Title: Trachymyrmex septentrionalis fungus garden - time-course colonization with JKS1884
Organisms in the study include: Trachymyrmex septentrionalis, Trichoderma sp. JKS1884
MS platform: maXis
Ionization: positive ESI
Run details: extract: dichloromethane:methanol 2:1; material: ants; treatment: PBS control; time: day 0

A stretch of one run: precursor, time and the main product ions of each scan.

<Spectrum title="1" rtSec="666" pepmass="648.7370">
<mz_values>648.7344 646.7281 632.6757 620.1377 475.3617 424.3482 340.3851 312.3625 312.3285 203.0301</mz_values>
<intensity_values>100.00 9.30 6.60 3.19 3.25 5.21 6.10 3.13 3.98 3.08</intensity_values>
</Spectrum>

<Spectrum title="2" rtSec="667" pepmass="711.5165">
<mz_values>663.4624 644.5242 643.5269 607.3903 552.3325 551.3256 496.2673 495.2640 317.2084 245.0890</mz_values>
<intensity_values>12.61 45.17 100.00 22.84 25.39 21.57 23.10 40.94 10.74 13.20</intensity_values>
</Spectrum>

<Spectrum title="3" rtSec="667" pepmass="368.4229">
<mz_values>368.4212 366.3794 348.0514 301.0584 255.1121 175.1939 137.9717 132.1421</mz_values>
<intensity_values>100.00 5.43 4.47 4.23 4.39 5.27 4.55 4.31</intensity_values>
</Spectrum>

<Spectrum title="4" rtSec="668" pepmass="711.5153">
<mz_values>664.4692 644.5240 643.5244 608.4059 607.3839 551.3304 496.2639 495.2674 440.1955 439.2021</mz_values>
<intensity_values>10.69 40.80 100.00 14.04 10.22 29.91 14.51 13.70 13.35 11.17</intensity_values>
</Spectrum>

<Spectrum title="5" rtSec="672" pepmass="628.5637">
<mz_values>628.5656 610.5814 394.2567 302.9636 301.2915 300.2859 282.3103 213.1581 177.0159 147.0698</mz_values>
<intensity_values>100.00 6.52 6.83 7.24 10.09 6.52 7.24 6.83 6.73 7.54</intensity_values>
</Spectrum>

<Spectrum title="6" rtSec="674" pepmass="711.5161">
<mz_values>645.5286 644.5346 643.5270 608.3949 607.3859 552.3407 551.3291 496.2648 495.2587 439.2083</mz_values>
<intensity_values>22.19 43.02 100.00 10.21 7.74 16.16 31.86 11.23 22.53 11.44</intensity_values>
</Spectrum>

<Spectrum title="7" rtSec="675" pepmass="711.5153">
<mz_values>645.5295 644.5348 643.5272 608.3944 607.3817 551.3257 495.2655 439.2034 339.2933 339.2643</mz_values>
<intensity_values>13.82 45.26 100.00 7.62 7.37 7.18 12.79 5.32 7.11 6.12</intensity_values>
</Spectrum>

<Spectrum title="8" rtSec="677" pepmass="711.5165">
<mz_values>645.5515 644.5292 643.5251 607.3730 552.3211 551.3279 495.2638</mz_values>
<intensity_values>10.57 55.13 100.00 4.40 5.81 9.34 12.83</intensity_values>
</Spectrum>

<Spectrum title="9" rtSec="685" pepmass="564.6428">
<mz_values>564.6426 328.3499 327.3348 311.3134 310.3106 309.3260 299.3052 283.2825 282.2795 281.2955</mz_values>
<intensity_values>100.00 3.48 5.61 8.53 36.74 6.69 8.79 6.45 43.87 6.25</intensity_values>
</Spectrum>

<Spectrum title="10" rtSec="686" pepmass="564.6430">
<mz_values>564.6414 328.3480 327.3357 311.3148 310.3093 309.3232 299.3040 283.2828 282.2781 281.2939</mz_values>
<intensity_values>100.00 3.77 6.70 7.00 45.09 4.66 9.83 7.10 48.80 5.42</intensity_values>
</Spectrum>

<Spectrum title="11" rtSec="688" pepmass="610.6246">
<mz_values>608.6682 607.6566 565.5601 352.3831 327.3416 311.3097 310.3088 299.3025 282.2774 281.2919</mz_values>
<intensity_values>100.00 48.00 15.00 19.27 16.08 20.20 69.19 39.33 74.56 28.25</intensity_values>
</Spectrum>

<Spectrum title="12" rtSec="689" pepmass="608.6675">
<mz_values>608.6659 606.6544 565.5707 328.3517 327.3389 310.3075 299.3007 283.2739 282.3170 282.2771</mz_values>
<intensity_values>53.81 100.00 10.72 22.83 25.39 30.37 13.13 15.56 10.86 45.29</intensity_values>
</Spectrum>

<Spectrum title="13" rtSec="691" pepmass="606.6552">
<mz_values>606.6555 604.6894 354.3781 352.3927 328.3582 327.3304 323.3410 310.3109 284.2940 282.3165</mz_values>
<intensity_values>100.00 8.79 8.22 18.07 17.58 12.37 10.66 9.03 11.72 10.33</intensity_values>
</Spectrum>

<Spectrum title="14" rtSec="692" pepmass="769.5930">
<mz_values>769.5902 597.5075 515.3589 493.3903 488.3437 487.3355 465.3608 237.2188 195.0998 157.1087</mz_values>
<intensity_values>100.00 6.75 9.70 6.98 7.66 13.72 13.57 6.06 20.31 6.06</intensity_values>
</Spectrum>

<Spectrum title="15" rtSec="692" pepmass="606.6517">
<mz_values>606.6565 590.6568 356.4089 352.3943 328.3509 300.3220 296.3314 284.3300 282.2805 281.2946</mz_values>
<intensity_values>100.00 7.24 6.39 7.89 11.02 10.56 8.73 6.13 6.32 5.74</intensity_values>
</Spectrum>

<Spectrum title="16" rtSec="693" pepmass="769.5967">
<mz_values>769.5964 598.4730 515.3730 493.3657 488.3492 487.3458 235.1367 219.2151 195.0985 164.0132</mz_values>
<intensity_values>100.00 10.07 8.47 9.77 8.37 20.64 8.28 10.87 20.34 19.34</intensity_values>
</Spectrum>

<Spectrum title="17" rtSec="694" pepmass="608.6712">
<mz_values>608.6661 606.6537 591.6609 357.3904 328.3576 323.3317 310.3089 284.2870 283.3355 282.2769</mz_values>
<intensity_values>88.23 100.00 8.15 7.73 14.65 7.73 13.49 7.11 7.23 10.91</intensity_values>
</Spectrum>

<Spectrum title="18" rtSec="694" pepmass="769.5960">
<mz_values>769.5866 597.4841 575.4916 515.3835 514.3688 487.3344 195.0981 195.0048 184.0744 120.9769</mz_values>
<intensity_values>100.00 18.65 10.89 12.74 8.22 14.50 9.14 6.93 18.01 6.56</intensity_values>
</Spectrum>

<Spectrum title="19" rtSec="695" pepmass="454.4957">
<mz_values>452.5137 452.4685 368.3703 338.3770 301.3427 300.3228 284.3308 282.3176 254.2837 200.2375</mz_values>
<intensity_values>100.00 9.47 9.47 10.95 10.25 28.30 38.87 21.01 14.20 8.87</intensity_values>
</Spectrum>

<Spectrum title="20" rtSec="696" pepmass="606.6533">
<mz_values>606.6559 604.6429 590.6432 352.3948 328.3526 300.3198 296.3306 294.3216 284.2990 282.3173</mz_values>
<intensity_values>100.00 9.12 4.80 11.02 16.30 5.04 14.39 5.51 6.04 5.92</intensity_values>
</Spectrum>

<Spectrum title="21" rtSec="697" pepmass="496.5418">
<mz_values>496.5469 494.5574 302.3249 301.3301 300.3257 300.2838 282.3189 240.2696</mz_values>
<intensity_values>11.75 36.47 5.05 28.59 100.00 4.92 7.93 4.70</intensity_values>
</Spectrum>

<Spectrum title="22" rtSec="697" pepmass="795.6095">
<mz_values>795.6068 624.4983 623.5119 601.5095 515.3813 515.3501 513.3521 491.3857 195.1006 137.0583</mz_values>
<intensity_values>100.00 7.89 7.54 10.03 10.17 10.38 24.39 9.89 13.59 7.40</intensity_values>
</Spectrum>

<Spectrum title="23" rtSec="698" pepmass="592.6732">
<mz_values>592.6725 590.6616 357.3887 356.3856 340.3856 284.3332 272.2935</mz_values>
<intensity_values>100.00 1.56 0.58 3.52 1.23 1.44 1.28</intensity_values>
</Spectrum>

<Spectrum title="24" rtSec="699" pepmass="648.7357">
<mz_values>648.7361 646.7199 572.3095 538.5901 462.3685 340.4016 328.3571 283.3300 135.9753</mz_values>
<intensity_values>100.00 12.65 3.73 4.46 3.59 6.66 5.13 5.79 4.46</intensity_values>
</Spectrum>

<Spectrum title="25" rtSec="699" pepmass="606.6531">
<mz_values>606.6560 604.6699 352.3907 328.3531 296.3398 284.2959 282.3153 268.2733 267.2656 197.0877</mz_values>
<intensity_values>100.00 7.52 9.62 21.69 8.03 9.11 17.21 7.88 10.13 10.27</intensity_values>
</Spectrum>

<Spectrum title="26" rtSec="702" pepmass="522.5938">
<mz_values>522.5936 520.5723 507.5736 506.5738 328.3613 297.3346 296.3252 282.3186 272.2946 268.2949</mz_values>
<intensity_values>100.00 3.94 3.67 4.49 9.70 4.85 5.44 3.85 4.94 12.50</intensity_values>
</Spectrum>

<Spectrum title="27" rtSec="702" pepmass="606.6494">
<mz_values>606.6544 604.6339 356.3852 352.3977 328.3644 323.3308 296.3332 270.3169 267.2665 240.2622</mz_values>
<intensity_values>100.00 8.94 5.85 6.62 11.38 6.17 11.19 7.01 7.07 5.72</intensity_values>
</Spectrum>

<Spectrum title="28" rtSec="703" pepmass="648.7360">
<mz_values>648.7357 646.7112 479.3591 340.4020 338.3768 328.3545 325.1489 242.2511 237.0999 135.1182</mz_values>
<intensity_values>100.00 8.86 3.12 3.74 2.85 4.14 2.72 2.98 2.89 2.98</intensity_values>
</Spectrum>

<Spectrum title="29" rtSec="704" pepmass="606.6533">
<mz_values>606.6548 352.3880 340.3518 328.3539 323.3436 296.3273 284.3353 282.3232 282.2725 267.2700</mz_values>
<intensity_values>100.00 7.10 5.73 19.58 9.14 10.80 8.60 13.13 5.73 7.40</intensity_values>
</Spectrum>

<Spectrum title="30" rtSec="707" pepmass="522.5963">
<mz_values>522.5947 520.5762 356.3802 328.3641 297.3380 296.3314 270.3169 269.2979 268.2986 254.2845</mz_values>
<intensity_values>100.00 9.36 8.04 12.98 7.00 31.74 6.77 7.12 15.78 7.12</intensity_values>
</Spectrum>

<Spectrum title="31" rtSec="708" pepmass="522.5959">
<mz_values>522.5950 520.5699 356.3927 328.3521 300.3230 296.3287 270.3172 268.3019 268.2594 267.2634</mz_values>
<intensity_values>100.00 7.10 6.11 5.89 6.41 8.17 9.64 16.91 4.64 6.20</intensity_values>
</Spectrum>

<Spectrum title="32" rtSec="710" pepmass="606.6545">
<mz_values>606.6547 604.6805 604.6466 603.4198 352.3916 328.3548 323.3243 310.3081 300.3172 296.3289</mz_values>
<intensity_values>100.00 7.57 5.10 6.49 6.13 15.25 5.20 5.25 9.22 14.11</intensity_values>
</Spectrum>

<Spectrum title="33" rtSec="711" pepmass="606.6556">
<mz_values>606.6523 604.6658 591.6540 356.3826 354.3678 352.3944 323.3365 300.2861 249.1128 109.1083</mz_values>
<intensity_values>100.00 9.09 4.73 7.02 5.53 11.06 6.06 3.45 4.52 3.83</intensity_values>
</Spectrum>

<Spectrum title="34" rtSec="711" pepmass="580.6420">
<mz_values>580.6339 578.6227 353.3901 328.3559 324.3545 301.3278 300.3211 298.3102 296.3329 283.3107</mz_values>
<intensity_values>89.31 100.00 10.61 8.28 18.31 17.33 47.12 8.67 9.54 9.64</intensity_values>
</Spectrum>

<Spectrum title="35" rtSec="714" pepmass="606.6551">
<mz_values>606.6523 604.6390 352.3945 340.3944 338.3810 328.3609 323.3289 300.3284 296.3353 267.2591</mz_values>
<intensity_values>100.00 4.92 5.51 5.27 5.37 5.81 7.34 5.96 7.43 8.42</intensity_values>
</Spectrum>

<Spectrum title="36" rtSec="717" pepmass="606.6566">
<mz_values>606.6550 604.6352 604.4234 356.3811 328.3509 323.3227 296.3302 282.3167 267.2677 109.1052</mz_values>
<intensity_values>100.00 3.98 3.74 7.20 6.27 7.81 6.69 7.11 4.54 5.80</intensity_values>
</Spectrum>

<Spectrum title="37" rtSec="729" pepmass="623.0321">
<mz_values>623.0320 620.7056 558.0162 540.0048 477.9889 475.9958 455.9833 415.9738 413.9751 393.9691</mz_values>
<intensity_values>96.76 41.42 30.00 100.00 33.09 16.18 22.55 15.46 17.50 16.18</intensity_values>
</Spectrum>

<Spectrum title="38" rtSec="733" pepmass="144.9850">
<mz_values>131.9641 131.0572 123.9681 121.9694 103.9601</mz_values>
<intensity_values>24.21 6.53 44.58 100.00 10.30</intensity_values>
</Spectrum>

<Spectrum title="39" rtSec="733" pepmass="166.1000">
<mz_values>164.0850 149.0846 148.0899 137.1119 125.0889 124.0918 123.0824 122.0907 109.0799 107.0665</mz_values>
<intensity_values>9.68 10.66 54.93 16.61 27.56 100.00 20.43 12.41 12.51 24.24</intensity_values>
</Spectrum>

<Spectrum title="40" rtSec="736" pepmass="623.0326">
<mz_values>623.0316 558.0130 540.0045 477.9867 475.9923 455.9897 415.9735 413.9749 393.9698 331.9534</mz_values>
<intensity_values>92.44 36.60 100.00 40.31 23.33 27.22 13.05 14.41 28.73 15.36</intensity_values>
</Spectrum>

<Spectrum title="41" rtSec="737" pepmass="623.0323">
<mz_values>623.0319 558.0137 541.0115 540.0064 477.9879 475.9873 455.9835 413.9799 393.9695 331.9508</mz_values>
<intensity_values>94.51 29.97 8.38 100.00 39.69 21.03 19.98 14.17 14.97 9.41</intensity_values>
</Spectrum>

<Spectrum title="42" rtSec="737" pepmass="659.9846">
<mz_values>521.5106 520.5074 503.5001 502.5021 500.4848 336.3271 209.2109 208.2063 207.1911 206.1938</mz_values>
<intensity_values>24.02 49.37 22.44 80.42 14.51 28.10 24.02 100.00 11.68 30.69</intensity_values>
</Spectrum>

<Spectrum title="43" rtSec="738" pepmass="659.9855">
<mz_values>521.4999 520.5090 503.4988 502.4969 500.4798 336.3255 209.2088 208.2079 206.1911 121.1056</mz_values>
<intensity_values>13.62 58.40 14.89 48.56 17.69 34.30 14.07 100.00 35.47 16.33</intensity_values>
</Spectrum>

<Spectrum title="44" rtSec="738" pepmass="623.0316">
<mz_values>623.0338 558.0153 540.0072 477.9890 475.9929 455.9867 415.9688 413.9781 393.9678 331.9529</mz_values>
<intensity_values>82.50 28.48 100.00 38.86 19.70 17.77 13.06 11.02 22.43 11.58</intensity_values>
</Spectrum>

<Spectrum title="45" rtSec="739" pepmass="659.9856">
<mz_values>521.5157 520.5080 503.4992 502.4974 337.3395 336.3237 234.2238 209.1938 208.2074 206.1924</mz_values>
<intensity_values>8.84 53.56 21.92 92.48 8.84 33.18 10.74 11.96 100.00 31.98</intensity_values>
</Spectrum>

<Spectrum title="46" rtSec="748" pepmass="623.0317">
<mz_values>623.0322 558.0161 541.0096 540.0066 477.9884 475.9938 455.9858 415.9711 413.9765 393.9695</mz_values>
<intensity_values>93.24 32.11 12.59 100.00 42.71 21.64 19.64 14.67 14.79 26.10</intensity_values>
</Spectrum>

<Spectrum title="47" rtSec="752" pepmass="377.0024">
<mz_values>355.1841 335.1672 333.1550 331.9609 210.9216 156.9928 151.9838 149.9898 133.9727 115.9628</mz_values>
<intensity_values>13.89 22.89 21.31 13.79 23.30 12.33 63.53 18.49 100.00 34.59</intensity_values>
</Spectrum>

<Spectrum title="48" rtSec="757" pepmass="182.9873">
<mz_values>159.9723 149.9839 136.9545 132.9793 131.9773 118.9485 116.9769 113.9701 97.9739 95.9785</mz_values>
<intensity_values>16.99 7.52 24.38 7.01 100.00 16.06 22.38 63.96 58.20 6.31</intensity_values>
</Spectrum>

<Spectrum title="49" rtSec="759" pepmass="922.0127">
<mz_values>922.0135 790.0048 730.2916 705.9834 677.9732 676.9584 622.0347 301.1435 244.9287 142.0652</mz_values>
<intensity_values>100.00 7.44 4.01 9.53 7.85 3.78 15.47 6.22 4.07 3.95</intensity_values>
</Spectrum>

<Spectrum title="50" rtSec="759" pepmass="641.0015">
<mz_values>641.0105 622.0316 604.0367 603.0209 602.0193 601.9310 552.6884 518.0406 250.9387 214.9154</mz_values>
<intensity_values>20.03 20.39 15.25 17.72 100.00 21.09 13.83 15.95 17.91 17.20</intensity_values>
</Spectrum>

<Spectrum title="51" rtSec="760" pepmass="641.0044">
<mz_values>622.0300 603.0129 602.0273 579.7012 542.3885 542.0237 538.0213 333.9449 205.0277 183.9521</mz_values>
<intensity_values>17.35 12.63 100.00 7.50 8.22 7.39 8.42 8.22 6.47 6.47</intensity_values>
</Spectrum>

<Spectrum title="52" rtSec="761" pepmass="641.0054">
<mz_values>641.0020 622.0285 603.0357 602.0244 583.0160 468.1685 350.9066 315.8845 292.9658 250.9406</mz_values>
<intensity_values>7.56 14.33 9.97 100.00 6.85 7.48 6.00 7.48 6.08 10.13</intensity_values>
</Spectrum>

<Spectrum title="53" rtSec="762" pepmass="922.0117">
<mz_values>922.0071 790.0060 746.2023 721.9517 705.9962 623.0320 622.0267 602.3368 577.9209 308.9090</mz_values>
<intensity_values>100.00 4.74 5.01 6.21 10.48 7.28 20.56 5.81 5.27 4.67</intensity_values>
</Spectrum>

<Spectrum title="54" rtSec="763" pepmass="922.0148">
<mz_values>922.0172 789.9827 705.9764 652.1326 622.0316 618.6031 314.8710 264.9152 242.9473 180.9861</mz_values>
<intensity_values>100.00 7.15 7.95 4.55 21.23 4.79 4.55 3.94 4.00 5.22</intensity_values>
</Spectrum>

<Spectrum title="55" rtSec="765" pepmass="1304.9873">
<mz_values>1304.9824 898.7877 887.2143 711.9498 703.9632 702.9644 701.9615 683.9592 647.1075 622.0268</mz_values>
<intensity_values>26.42 6.80 8.15 16.82 51.12 15.55 100.00 12.49 7.14 32.54</intensity_values>
</Spectrum>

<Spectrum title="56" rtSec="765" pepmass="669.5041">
<mz_values>640.9783 623.0340 622.0298 602.0247 540.0024</mz_values>
<intensity_values>4.10 18.95 100.00 16.74 13.34</intensity_values>
</Spectrum>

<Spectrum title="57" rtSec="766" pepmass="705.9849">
<mz_values>705.9880 645.0249 644.0134 622.0245 621.9642 603.0261 602.0246 540.5266 288.9272 248.9696</mz_values>
<intensity_values>29.81 23.54 100.00 24.05 8.94 12.43 53.76 8.33 9.35 8.63</intensity_values>
</Spectrum>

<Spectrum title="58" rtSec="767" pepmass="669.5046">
<mz_values>623.0322 622.0297 602.0257 540.0031</mz_values>
<intensity_values>18.77 100.00 17.32 12.38</intensity_values>
</Spectrum>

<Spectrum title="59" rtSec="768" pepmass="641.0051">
<mz_values>641.0054 622.0283 604.0504 603.0147 602.0259 582.0236 542.0146 540.0121 518.0043 513.3846</mz_values>
<intensity_values>6.04 9.38 5.59 13.11 100.00 7.71 5.40 8.81 11.12 4.95</intensity_values>
</Spectrum>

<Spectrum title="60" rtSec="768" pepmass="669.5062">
<mz_values>641.5157 641.0061 638.9825 624.0283 623.0397 622.0308 603.0217 602.0188 582.0113 540.0020</mz_values>
<intensity_values>4.95 4.43 6.11 5.15 12.74 100.00 5.43 33.25 7.87 13.02</intensity_values>
</Spectrum>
